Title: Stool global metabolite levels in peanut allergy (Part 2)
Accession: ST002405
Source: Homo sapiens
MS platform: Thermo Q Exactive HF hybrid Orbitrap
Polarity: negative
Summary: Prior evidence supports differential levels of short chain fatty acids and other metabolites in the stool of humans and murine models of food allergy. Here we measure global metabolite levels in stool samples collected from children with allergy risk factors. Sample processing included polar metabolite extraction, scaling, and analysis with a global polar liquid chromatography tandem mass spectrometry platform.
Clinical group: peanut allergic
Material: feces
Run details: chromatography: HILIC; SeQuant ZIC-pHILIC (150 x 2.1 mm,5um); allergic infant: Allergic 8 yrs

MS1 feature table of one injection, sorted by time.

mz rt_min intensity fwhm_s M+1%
192.0493 4.33 4.5e4 10 -
260.1138 4.33 4.4e4 14 -
261.1604 4.33 4.4e4 10 -
93.0335 4.36 2.4e5 91 -
285.1706 4.36 1.5e5 68 -
227.0556 4.36 1.5e5 32 -
151.0229 4.36 1.1e5 10 -
193.0534 4.36 1.0e5 29 -
85.0282 4.36 6.8e4 6 -
90.0267 4.36 5.7e4 12 -
151.0395 4.36 4.6e4 9 -
179.0709 4.36 4.2e4 7 -
310.1294 4.36 3.9e4 16 -
129.0550 4.38 9.0e4 13 -
191.0570 4.38 8.4e4 36 -
127.0506 4.38 5.5e4 14 -
133.0320 4.38 4.7e4 19 -
132.0481 4.40 8.5e4 8 -
122.0320 4.40 5.0e4 9 -
100.8190 4.42 1.7e5 19 -
101.3013 4.42 1.7e5 13 -
98.0237 4.42 7.7e4 20 -
611.3448 4.42 7.4e4 16 -
185.0922 4.42 6.3e4 12 -
136.0759 4.42 5.4e4 18 -
196.0102 4.42 5.2e4 17 -
75.0076 4.42 5.0e4 6 -
305.6704 4.42 4.9e4 18 -
246.0997 4.42 4.6e4 10 -
149.0602 4.44 1.5e5 8 -
130.0867 4.44 1.3e5 8 -
286.1771 4.44 1.1e5 57 -
139.0223 4.44 8.4e4 10 -
135.0732 4.44 7.4e4 17 -
249.0502 4.44 6.9e4 16 -
94.0285 4.44 6.8e4 13 -
223.0605 4.44 6.3e4 17 -
91.0703 4.44 6.2e4 15 -
92.0205 4.44 5.6e4 9 -
201.0397 4.44 5.1e4 9 -
270.0978 4.44 4.5e4 12 -
321.1342 4.44 4.4e4 12 -
151.0229 4.46 1.6e5 12 -
106.0400 4.46 1.6e5 8 -
91.0387 4.46 8.7e4 12 -
162.9017 4.46 7.7e4 14 -
241.0713 4.46 6.5e4 15 -
214.1079 4.46 5.4e4 12 -
101.0718 4.46 4.9e4 22 -
239.0553 4.46 4.9e4 7 -
275.0924 4.46 4.4e4 9 -
197.0449 4.46 4.0e4 9 -
98.9660 4.46 3.8e4 5 -
92.0578 4.49 1.5e5 11 -
189.0299 4.49 1.1e5 38 -
103.0666 4.49 7.7e4 8 -
85.0284 4.49 6.9e4 10 -
111.0190 4.49 6.7e4 10 -
242.1033 4.49 5.0e4 15 -
257.1758 4.49 4.2e4 5 -
201.0146 4.49 3.9e4 14 -
162.9024 4.51 1.3e5 9 -
106.0401 4.51 1.1e5 6 -
148.9939 4.51 8.6e4 20 -
164.8994 4.51 8.1e4 12 -
125.0342 4.51 8.0e4 5 -
211.0607 4.51 6.8e4 35 -
94.0289 4.51 6.5e4 24 -
127.0756 4.51 6.3e4 14 -
349.1288 4.51 5.0e4 24 -
165.0402 4.51 4.4e4 7 -
196.0610 4.51 4.1e4 7 -
165.0185 4.51 4.1e4 30 -
585.3176 4.51 3.8e4 10 -
302.1443 4.51 3.8e4 4 -
166.0536 4.53 1.9e5 11 -
157.1228 4.53 1.6e5 65 -
316.1267 4.53 1.3e5 45 -
116.0709 4.53 1.2e5 22 -
287.0772 4.53 8.1e4 27 -
225.0761 4.53 6.8e4 13 -
116.9334 4.53 5.3e4 13 -
208.1282 4.53 5.3e4 12 -
288.0877 4.53 5.2e4 14 -
161.0448 4.53 5.1e4 22 -
213.1239 4.53 4.6e4 40 -
266.1031 4.53 4.2e4 6 -
245.0927 4.53 3.8e4 15 -
183.0657 4.53 3.8e4 9 -
238.0178 4.53 3.8e4 10 -
189.0399 4.55 1.0e5 22 -
231.0876 4.55 8.4e4 17 -
128.0835 4.55 6.6e4 5 -
237.0876 4.55 6.4e4 51 -
325.1405 4.55 5.8e4 10 -
105.9349 4.55 5.2e4 6 -
236.0924 4.57 2.1e5 45 -
188.0922 4.57 1.6e5 46 -
143.1070 4.57 1.4e5 20 -
154.0868 4.57 1.2e5 18 -
235.1084 4.57 8.4e4 41 -
119.0243 4.57 7.1e4 16 -
268.1188 4.57 5.9e4 23 -
203.0921 4.57 4.5e4 5 -
275.0771 4.57 4.3e4 14 -
127.0389 4.57 4.1e4 10 -
405.2640 4.57 4.1e4 11 -
267.0508 4.57 4.0e4 19 -
293.9195 4.57 4.0e4 7 -
198.0727 4.57 3.9e4 23 -
137.0234 4.59 1.1e5 10 -
103.9977 4.59 6.4e4 16 -
235.1699 4.59 5.1e4 9 -
113.0347 4.59 4.8e4 15 -
257.0666 4.59 4.4e4 16 -
523.3751 4.59 4.2e4 16 -
98.0236 4.59 3.9e4 20 -
165.0552 4.61 1.0e5 6 -
136.0482 4.61 9.7e4 6 -
137.0238 4.61 9.0e4 13 -
100.8191 4.61 8.3e4 7 -
123.9008 4.61 6.1e4 12 -
210.0400 4.61 5.5e4 25 -
174.9854 4.61 5.0e4 19 -
151.0231 4.63 1.3e5 10 -
161.0812 4.63 8.0e4 15 -
241.0826 4.63 7.9e4 23 -
265.1194 4.63 5.9e4 15 -
148.9947 4.63 5.8e4 15 -
111.0192 4.63 5.7e4 30 -
212.0922 4.63 5.5e4 24 -
194.8679 4.63 4.6e4 7 -
125.8984 4.63 4.5e4 9 -
91.0389 4.63 4.4e4 7 -
170.0813 4.63 4.4e4 14 -
223.0609 4.63 3.9e4 18 -
114.0551 4.63 3.8e4 10 -
185.0448 4.65 1.0e5 50 -
105.9350 4.65 7.8e4 9 -
176.0379 4.65 5.6e4 14 -
199.0759 4.65 4.8e4 15 -
125.8994 4.65 4.5e4 14 -
124.0396 4.65 4.1e4 13 -
166.0809 4.65 4.0e4 10 -
129.0913 4.65 4.0e4 12 -
143.0707 4.67 1.9e5 26 -
187.0606 4.67 1.4e5 45 -
149.0888 4.67 3.7e4 10 -
116.0709 4.69 1.2e5 10 -
116.9339 4.69 9.6e4 11 -
119.0243 4.69 5.5e4 8 -
209.0928 4.69 4.8e4 26 -
169.0979 4.69 4.7e4 15 -
95.9790 4.69 4.5e4 19 -
187.0970 4.69 4.2e4 11 -
107.9333 4.71 3.8e4 13 -
258.0440 4.74 5.4e4 23 -
159.0658 4.74 4.3e4 14 -
198.0403 4.76 2.1e5 23 10
130.0867 4.76 1.3e5 19 -
161.0814 4.76 1.1e5 25 -
188.0711 4.76 1.1e5 29 -
343.1981 4.76 5.6e4 23 -
115.0393 4.76 5.5e4 17 -
137.0238 4.76 4.5e4 8 -
106.0400 4.78 1.4e5 14 -
123.9013 4.78 1.2e5 19 -
101.0237 4.78 8.2e4 22 -
199.0799 4.78 7.3e4 40 -
109.0399 4.78 4.4e4 11 -
189.0304 4.80 6.3e4 10 -
127.0757 4.80 5.6e4 12 -
120.0197 4.80 5.5e4 8 -
121.0119 4.80 5.4e4 9 -
129.0549 4.82 9.9e4 22 -
116.0708 4.82 9.0e4 6 -
210.0771 4.82 4.2e4 14 -
143.0707 4.84 2.0e5 12 -
166.0537 4.84 1.8e5 25 -
189.0403 4.84 5.4e4 8 -
170.0817 4.84 4.6e4 23 -
119.0394 4.84 4.3e4 22 -
103.9980 4.84 3.8e4 6 -
87.0586 4.87 2.6e5 5 -
113.0235 4.87 1.9e5 16 -
125.0597 4.87 1.8e5 8 -
202.1276 4.87 9.8e4 32 -
88.0394 4.87 6.8e4 18 -
159.0851 4.87 6.0e4 22 -
227.1035 4.87 5.5e4 27 -
152.0823 4.87 5.2e4 21 -
201.0094 4.87 4.7e4 9 -
199.0761 4.87 4.5e4 27 -
143.1071 4.89 1.2e5 23 -
131.0342 4.89 7.0e4 17 -
126.0320 4.89 6.5e4 5 -
145.0692 4.89 4.5e4 16 -
118.9926 4.89 4.1e4 21 -
151.0396 4.89 3.9e4 25 -
216.0918 4.91 1.4e5 16 -
269.0664 4.91 1.0e5 45 -
279.1348 4.91 8.8e4 45 -
189.0761 4.91 7.9e4 28 -
121.0122 4.91 7.7e4 26 -
252.0876 4.91 4.9e4 18 -
273.0615 4.91 4.6e4 23 -
165.0271 4.91 4.2e4 8 -
138.0552 4.91 4.1e4 9 -
145.0500 4.91 3.9e4 9 -
129.0550 4.93 1.4e5 14 -
115.0756 4.93 1.2e5 14 -
114.9356 4.93 8.8e4 7 -
176.0380 4.93 8.3e4 19 -
201.0099 4.93 7.6e4 5 -
154.0867 4.93 7.5e4 17 -
261.0880 4.93 4.8e4 10 -
241.2170 4.93 4.8e4 34 -
308.0594 4.93 4.7e4 16 -
217.0717 4.93 4.6e4 9 -
213.0398 4.93 3.9e4 18 -
130.0866 4.95 1.2e5 14 -
114.0673 4.95 9.1e4 8 -
126.0320 4.95 8.0e4 9 -
199.0803 4.95 5.0e4 9 -
157.0501 4.95 4.8e4 9 -
300.0157 4.95 4.6e4 21 -
95.9791 4.95 4.5e4 30 -
238.0723 4.95 4.2e4 11 -
234.6289 4.95 4.1e4 16 -
151.0506 4.98 1.1e5 25 -
280.1189 4.98 6.2e4 28 -
239.0919 4.98 6.1e4 14 -
322.1290 4.98 4.8e4 9 -
142.0323 4.98 3.9e4 8 -
215.9771 5.00 1.3e5 17 -
363.1083 5.00 1.2e5 29 26
278.0335 5.00 7.6e4 19 -
114.9353 5.00 5.9e4 14 -
186.0764 5.00 5.5e4 21 -
258.1541 5.00 5.0e4 13 -
223.0242 5.00 4.2e4 5 -
463.1245 5.00 4.1e4 16 -
455.0560 5.00 3.7e4 13 -
209.0172 5.00 3.7e4 13 -
161.0448 5.02 2.6e5 18 -
131.0705 5.02 2.0e5 19 -
143.0705 5.02 1.9e5 25 -
223.1082 5.02 1.2e5 51 -
106.0401 5.02 1.0e5 8 -
113.0235 5.02 8.3e4 8 -
321.1342 5.02 4.6e4 13 -
237.1242 5.02 4.0e4 8 -
168.0297 5.02 4.0e4 8 -
380.1824 5.02 3.9e4 10 -
301.1079 5.04 9.0e4 31 -
251.0557 5.04 5.6e4 23 -
171.1381 5.04 5.3e4 16 -
165.0275 5.04 4.9e4 8 -
148.0683 5.06 1.1e5 6 -
235.0719 5.06 8.9e4 38 -
138.0550 5.06 8.1e4 14 -
146.0272 5.06 7.4e4 11 -
245.1103 5.06 5.9e4 4 -
203.1281 5.06 4.7e4 14 -
77.9400 5.06 4.0e4 17 -
125.0601 5.08 2.6e5 17 -
271.0822 5.08 2.0e5 62 -
213.0764 5.08 9.9e4 54 -
227.1395 5.08 9.0e4 29 -
243.1233 5.08 8.9e4 42 -
225.0875 5.08 7.3e4 13 -
154.0865 5.08 7.1e4 11 -
91.0541 5.08 6.0e4 19 -
169.0498 5.08 5.6e4 23 -
280.2356 5.08 5.0e4 7 -
241.1443 5.08 4.6e4 6 -
247.1546 5.08 4.6e4 13 -
371.0764 5.08 4.5e4 9 -
91.0389 5.08 4.4e4 17 -
273.0766 5.08 4.3e4 9 -
129.0549 5.10 1.1e5 30 -
150.0967 5.10 1.1e5 5 -
189.0762 5.10 7.7e4 27 -
241.0714 5.10 7.6e4 22 -
215.0920 5.10 6.4e4 44 -
195.0654 5.10 6.0e4 28 -
115.0392 5.10 5.1e4 26 -
171.0292 5.10 4.9e4 13 -
174.9853 5.10 4.8e4 30 -
96.2207 5.10 4.0e4 28 -
161.0449 5.12 2.0e5 14 -
144.9746 5.12 1.5e5 10 -
130.0864 5.12 1.2e5 24 -
143.1068 5.12 1.1e5 15 -
347.1132 5.12 1.1e5 29 -
116.0707 5.12 8.5e4 26 -
90.0264 5.12 6.2e4 5 -
197.0448 5.12 6.0e4 14 -
287.1861 5.12 4.9e4 9 -
269.1033 5.12 4.8e4 9 -
128.0344 5.12 4.8e4 18 -
249.0878 5.12 4.6e4 11 -
199.0969 5.12 3.9e4 6 -
87.0356 5.14 1.2e5 21 -
121.0286 5.14 1.2e5 19 -
114.0549 5.14 7.0e4 13 -
181.0498 5.14 6.8e4 32 -
332.1218 5.14 6.7e4 21 -
201.0761 5.14 5.1e4 10 -
147.0291 5.14 4.7e4 9 -
86.3582 5.14 4.5e4 24 -
197.0810 5.14 4.4e4 7 -
220.0607 5.14 4.3e4 15 -
195.9900 5.14 4.1e4 4 -
121.7783 5.14 4.1e4 14 -
196.0607 5.19 2.0e5 28 -
219.0867 5.19 1.8e5 31 -
166.0527 5.19 1.4e5 8 -
199.0609 5.19 9.7e4 9 -
150.0967 5.19 9.4e4 9 -
301.2018 5.19 8.7e4 18 -
156.0656 5.19 7.9e4 9 -
227.1030 5.19 6.2e4 14 -
201.1125 5.19 5.7e4 30 -
252.0875 5.19 5.7e4 13 -
142.0323 5.19 5.6e4 4 -
133.0496 5.19 5.3e4 18 -
145.0499 5.19 4.6e4 22 -
255.0981 5.19 3.9e4 13 -
193.9943 5.21 2.3e5 23 -
138.0551 5.21 1.5e5 19 -
215.1031 5.21 8.4e4 6 -
169.0980 5.21 7.8e4 8 -
85.0284 5.21 6.6e4 13 -
294.0981 5.21 4.4e4 26 -
113.0348 5.21 4.0e4 12 -
146.0273 5.23 8.3e4 14 -
80.0107 5.23 7.2e4 9 -
77.9376 5.23 5.2e4 5 -
155.0340 5.23 4.8e4 13 -
224.0115 5.23 4.7e4 10 -
93.0177 5.23 4.6e4 15 -
175.0601 5.23 4.4e4 18 -
107.8719 5.23 4.1e4 15 -
148.0689 5.25 2.4e5 14 -
253.1303 5.25 1.9e5 25 12
232.1376 5.25 8.4e4 21 -
90.9701 5.25 6.7e4 13 -
106.0399 5.25 6.3e4 11 -
245.0662 5.25 5.9e4 6 -
98.0237 5.25 5.6e4 6 -
159.0655 5.25 5.2e4 19 -
262.5784 5.25 5.0e4 6 -
357.0833 5.25 4.7e4 6 -
77.9704 5.25 3.8e4 10 -
148.0686 5.27 2.0e5 16 -
147.0337 5.27 8.4e4 10 -
166.0581 5.27 8.0e4 24 -
85.0285 5.27 7.7e4 6 -
185.0640 5.27 7.0e4 22 -
243.6157 5.27 6.2e4 10 -
244.1187 5.27 6.0e4 13 -
171.0292 5.27 5.8e4 14 -
181.0611 5.27 4.9e4 34 -
223.0605 5.27 4.6e4 6 -
145.0694 5.27 4.3e4 24 -
345.0978 5.29 1.2e5 26 -
203.0555 5.29 9.4e4 40 -
143.0342 5.29 8.1e4 16 -
91.0542 5.29 6.8e4 9 -
99.0442 5.29 6.8e4 31 -
241.2171 5.29 5.5e4 14 -
96.9685 5.29 5.3e4 25 -
225.0882 5.29 5.3e4 11 -
88.0322 5.32 1.5e5 22 -
468.2138 5.32 1.0e5 22 20
211.0604 5.32 6.7e4 5 -
171.1382 5.32 6.2e4 5 -
257.1028 5.32 5.5e4 27 -
275.1036 5.32 4.9e4 7 -
169.7704 5.32 4.8e4 39 -
99.0438 5.32 4.7e4 31 -
119.0163 5.34 2.3e5 7 -
133.9910 5.34 2.1e5 16 -
157.1227 5.34 1.5e5 78 -
233.6027 5.34 1.3e5 31 38
302.1719 5.34 1.0e5 34 -
111.0188 5.34 8.9e4 14 -
350.1720 5.34 7.8e4 5 -
217.1076 5.34 6.9e4 38 -
247.0816 5.34 6.7e4 16 -
166.9567 5.34 5.9e4 9 -
150.0967 5.34 5.7e4 11 -
253.0713 5.34 5.5e4 24 -
182.0815 5.34 5.3e4 12 -
228.0332 5.34 5.0e4 7 -
360.1450 5.34 4.7e4 16 -
107.8684 5.34 4.3e4 11 -
159.0507 5.34 3.8e4 11 -
156.0656 5.36 2.5e5 12 -
